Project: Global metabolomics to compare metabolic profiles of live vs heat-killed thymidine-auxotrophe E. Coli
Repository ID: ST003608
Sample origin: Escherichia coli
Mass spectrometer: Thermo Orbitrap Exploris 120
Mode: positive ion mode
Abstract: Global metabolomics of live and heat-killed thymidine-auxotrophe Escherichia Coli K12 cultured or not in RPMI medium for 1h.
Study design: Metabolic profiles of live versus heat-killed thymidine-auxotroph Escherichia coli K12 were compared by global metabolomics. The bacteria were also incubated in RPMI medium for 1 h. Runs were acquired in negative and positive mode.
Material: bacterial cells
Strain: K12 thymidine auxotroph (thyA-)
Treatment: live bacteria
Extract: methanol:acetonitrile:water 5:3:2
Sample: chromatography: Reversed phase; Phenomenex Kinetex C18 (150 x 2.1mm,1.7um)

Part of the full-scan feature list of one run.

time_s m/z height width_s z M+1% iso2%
1 143.959 3.9e4 2 - - -
2 159.969 9.7e5 2 - - -
3 202.078 9.8e5 5 - - -
3 161.970 4.2e4 2 - - -
3 101.012 4.2e4 3 - - -
4 181.996 8.7e4 2 - - -
4 143.959 4.5e4 1 - - -
4 97.515 7.7e5 3 - - -
4 159.969 9.8e5 7 - - -
5 87.004 7.0e5 16 - - -
5 70.013 2.6e5 3 - - -
5 156.991 7.8e4 2 - - -
6 100.014 1.0e5 2 - - -
6 181.996 8.7e4 1 - - -
6 101.011 4.3e4 4 - - -
7 120.037 3.8e4 3 - - -
7 70.013 2.4e5 4 - - -
7 91.009 3.3e4 10 - - -
7 68.993 3.0e5 5 - - -
7 143.959 7.1e4 6 - - -
7 112.520 5.4e4 4 - - -
7 105.520 4.4e4 9 - - -
8 202.078 9.1e5 3 - - -
8 161.970 5.9e4 4 - - -
8 112.519 4.3e4 2 - - -
9 154.990 7.9e5 1 - - -
9 101.012 6.7e4 3 - - -
9 90.009 4.8e5 4 - - -
9 101.509 1.4e5 31 - - -
9 100.041 3.3e4 6 - - -
9 112.520 5.5e4 3 - - -
9 101.011 5.6e4 6 - - -
10 202.078 9.4e5 2 - - -
10 100.014 1.4e5 5 - - -
10 98.016 4.0e4 2 - - -
11 113.017 1.1e5 25 - - -
11 90.507 4.8e5 3 - - -
11 176.972 2.8e5 2 1 4 -
11 143.959 6.3e4 2 - - -
12 149.956 7.0e4 22 - - -
12 202.078 8.9e5 3 - - -
12 181.996 8.3e4 5 - - -
12 112.520 5.3e4 2 - - -
12 156.991 9.7e4 11 - - -
12 119.029 3.8e4 4 - - -
13 90.009 4.5e5 23 - - -
13 78.999 6.0e4 14 - - -
13 120.037 3.7e4 2 - - -
13 90.507 4.7e5 2 - - -
13 102.509 3.8e4 18 - - -
14 88.004 4.0e4 21 - - -
14 215.024 3.6e4 10 - - -
14 118.528 3.7e5 2 - - -
14 82.022 4.2e4 4 - - -
15 68.993 2.2e5 1 - - -
15 202.078 9.1e5 4 - - -
15 181.996 1.0e5 5 - - -
15 185.985 3.5e4 8 - - -
16 115.964 1.2e5 11 - - -
16 97.515 6.9e5 2 - - -
16 70.013 2.7e5 19 - - -
16 119.029 3.7e4 4 - - -
16 184.986 4.3e5 32 - - -
17 118.528 3.7e5 2 - - -
17 159.969 9.3e5 9 - - -
17 154.990 8.1e5 9 - - -
17 97.515 7.0e5 4 - - -
17 141.114 6.9e5 14 - - -
17 90.507 5.0e5 3 - - -
17 112.520 5.2e4 3 - - -
17 68.994 2.8e5 3 - - -
17 100.014 1.6e5 23 - - -
18 99.014 7.2e5 2 - - -
18 186.956 5.1e5 6 - - -
18 118.528 4.0e5 2 - - -
18 119.536 3.4e5 5 - - -
18 101.012 6.2e4 4 - - -
18 119.029 4.2e4 2 - - -
19 202.078 8.9e5 3 - - -
19 176.972 3.5e5 6 1 4 -
19 303.884 8.4e4 25 - - -
19 120.037 3.9e4 2 - - -
19 159.962 3.8e4 25 - - -
19 115.076 3.3e4 6 - - -
19 68.993 3.0e5 2 - - -
21 97.515 6.6e5 2 - - -
21 119.536 3.0e5 1 - - -
21 118.528 3.7e5 2 - - -
21 101.012 6.7e4 5 - - -
22 112.520 5.6e4 4 - - -
22 202.078 8.6e5 1 - - -
22 97.515 7.2e5 3 - - -
22 181.996 9.2e4 7 - - -
22 81.521 6.7e5 9 - - -
22 68.993 2.3e5 3 - - -
22 112.528 9.1e4 21 - - -
23 143.959 6.5e4 7 - - -
23 120.037 3.5e4 2 - - -
23 176.972 3.7e5 5 - - -
23 159.969 8.4e5 2 - - -
23 141.114 6.1e5 4 - - -
23 172.977 2.8e5 28 - - -
23 156.991 9.5e4 8 - - -
23 202.078 8.9e5 1 - - -
23 236.939 4.6e4 27 - - -
23 146.961 4.3e4 23 - - -
23 185.985 3.4e4 2 - - -
24 154.990 7.9e5 6 - - -
24 120.526 3.3e4 8 - - -
24 68.993 2.3e5 2 - - -
24 282.910 9.2e4 25 - - -
24 119.536 3.2e5 6 - - -
24 98.510 8.7e4 2 - - -
25 141.114 6.3e5 3 - - -
25 161.970 7.3e4 15 - - -
25 115.076 3.9e4 9 - - -
25 101.011 4.7e4 4 - - -
25 119.029 4.2e4 2 - - -
25 90.507 3.6e5 2 - - -
25 176.972 3.1e5 2 1 5 -
26 112.520 5.5e4 2 - - -
26 77.999 4.7e5 8 - - -
26 241.884 6.7e4 25 - - -
26 120.037 3.4e4 3 - - -
26 97.515 7.2e5 6 - - -
26 119.029 3.5e4 1 - - -
27 204.967 8.8e4 28 - - -
27 68.994 2.5e5 2 - - -
27 184.961 4.0e4 14 - - -
27 90.507 3.2e5 2 - - -
27 112.520 4.2e4 1 - - -
27 186.956 5.5e5 6 - - -
28 176.972 3.5e5 2 - - -
28 143.959 6.2e4 8 - - -
28 259.894 5.8e4 24 - - -
28 154.990 7.3e5 4 - - -
28 87.004 6.3e5 1 - - -
28 118.528 3.7e5 7 - - -
28 98.016 4.3e4 6 - - -
28 119.030 3.9e4 2 - - -
29 159.969 8.6e5 8 - - -
29 115.964 1.1e5 10 - - -
29 119.536 3.0e5 7 - - -
29 171.993 2.3e5 16 - - -
29 101.012 5.3e4 2 - - -
29 120.037 3.6e4 6 - - -
30 68.993 2.3e5 3 - - -
30 110.522 2.6e5 15 - - -
30 181.996 9.6e4 4 2 33 -
30 242.035 3.4e4 25 - - -
30 81.521 6.8e5 7 - - -
30 186.956 5.4e5 5 - - -
30 87.004 6.7e5 6 - - -
30 88.509 3.6e5 8 - - -
31 90.507 3.7e5 2 - - -
31 154.990 7.3e5 4 - - -
32 68.994 2.1e5 2 - - -
32 97.515 6.7e5 4 - - -
32 141.114 6.6e5 9 - - -
32 176.972 3.6e5 5 - - -
32 185.985 3.3e4 2 - - -
32 181.996 8.7e4 4 - - -
32 128.019 1.1e5 1 - - -
33 103.561 2.0e5 1 - - -
33 119.528 5.7e4 4 - - -
33 74.032 1.9e5 1 - - -
33 91.006 1.4e5 2 - - -
33 91.045 5.3e4 2 - - -
33 144.957 4.6e4 2 - - -
33 71.529 4.5e4 2 - - -
33 162.967 3.3e4 2 - - -
33 83.038 1.2e6 2 - - -
33 71.029 7.4e5 2 - - -
33 100.011 5.3e5 2 1 9 -
33 128.019 4.5e5 2 1 10 14
33 95.044 3.9e5 2 - - -
33 102.553 3.0e5 2 - - -
33 94.546 2.8e5 2 - - -
33 74.531 2.3e5 2 - - -
33 111.519 1.9e5 2 - - -
33 152.036 1.6e5 2 - - -
33 91.505 1.5e5 10 - - -
33 169.046 1.3e5 2 - - -
33 141.051 8.5e4 2 - - -
33 250.960 4.9e4 2 - - -
33 244.947 4.7e4 2 - - -
33 104.062 4.3e4 1 - - -
33 265.016 4.1e4 1 - - -
33 103.053 3.3e4 2 - - -
33 96.553 3.3e4 2 - - -
33 70.013 2.8e5 4 - - -
33 123.040 2.8e5 2 1 12 15
33 91.543 2.5e5 2 - - -
33 89.108 2.4e5 2 - - -
33 74.032 2.3e5 2 - - -
33 110.009 2.1e5 2 1 12 12
33 72.081 1.9e5 2 - - -
33 94.547 1.7e5 2 - - -
33 255.939 1.0e5 2 - - -
33 72.028 9.8e4 1 - - -
